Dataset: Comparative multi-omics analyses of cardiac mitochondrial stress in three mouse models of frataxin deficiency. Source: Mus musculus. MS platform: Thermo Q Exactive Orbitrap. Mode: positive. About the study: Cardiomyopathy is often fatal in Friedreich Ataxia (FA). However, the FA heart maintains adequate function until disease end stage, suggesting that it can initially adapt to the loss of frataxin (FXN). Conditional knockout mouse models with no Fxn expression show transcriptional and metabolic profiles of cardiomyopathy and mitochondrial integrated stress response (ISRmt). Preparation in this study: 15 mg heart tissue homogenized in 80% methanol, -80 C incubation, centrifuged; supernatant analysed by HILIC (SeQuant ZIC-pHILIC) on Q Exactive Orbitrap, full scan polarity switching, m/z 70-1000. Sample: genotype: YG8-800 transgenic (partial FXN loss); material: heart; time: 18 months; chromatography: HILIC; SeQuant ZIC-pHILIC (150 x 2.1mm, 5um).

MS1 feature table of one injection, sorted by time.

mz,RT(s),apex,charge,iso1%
158.964,192,3.8e4,-,-
218.969,192,3.5e4,-,-
79.021,194,3.8e5,-,-
261.188,194,7.3e4,-,-
120.065,194,4.2e4,-,-
258.046,194,4.1e4,-,-
156.113,194,2.7e4,-,-
97.076,195,2.2e5,1,7
196.993,195,8.1e4,-,-
202.107,196,2.6e4,-,-
123.050,198,1.4e5,-,-
159.113,198,5.6e4,-,-
202.188,198,3.0e4,-,-
204.186,198,2.9e4,-,-
124.052,199,1.5e5,-,-
420.331,199,2.8e4,-,-
120.065,200,4.4e4,-,-
146.060,200,3.3e4,-,-
211.119,200,3.0e4,-,-
123.047,200,2.9e4,-,-
124.062,200,2.7e4,-,-
164.082,201,1.0e5,-,-
147.055,201,2.9e4,-,-
124.052,203,2.5e5,-,-
119.060,203,1.1e5,-,-
202.170,203,5.0e4,-,-
79.041,203,4.6e4,-,-
208.154,204,2.2e5,1,11
393.297,205,5.3e4,-,-
144.175,205,2.9e4,-,-
80.049,207,5.9e4,-,-
123.060,208,2.2e5,1,6
246.187,208,6.1e4,1,24
123.062,208,4.4e4,-,-
218.175,209,1.7e5,-,-
161.092,209,9.7e4,-,-
202.189,209,5.4e4,-,-
131.081,209,3.2e4,-,-
80.948,212,6.6e4,-,-
82.945,212,2.5e4,-,-
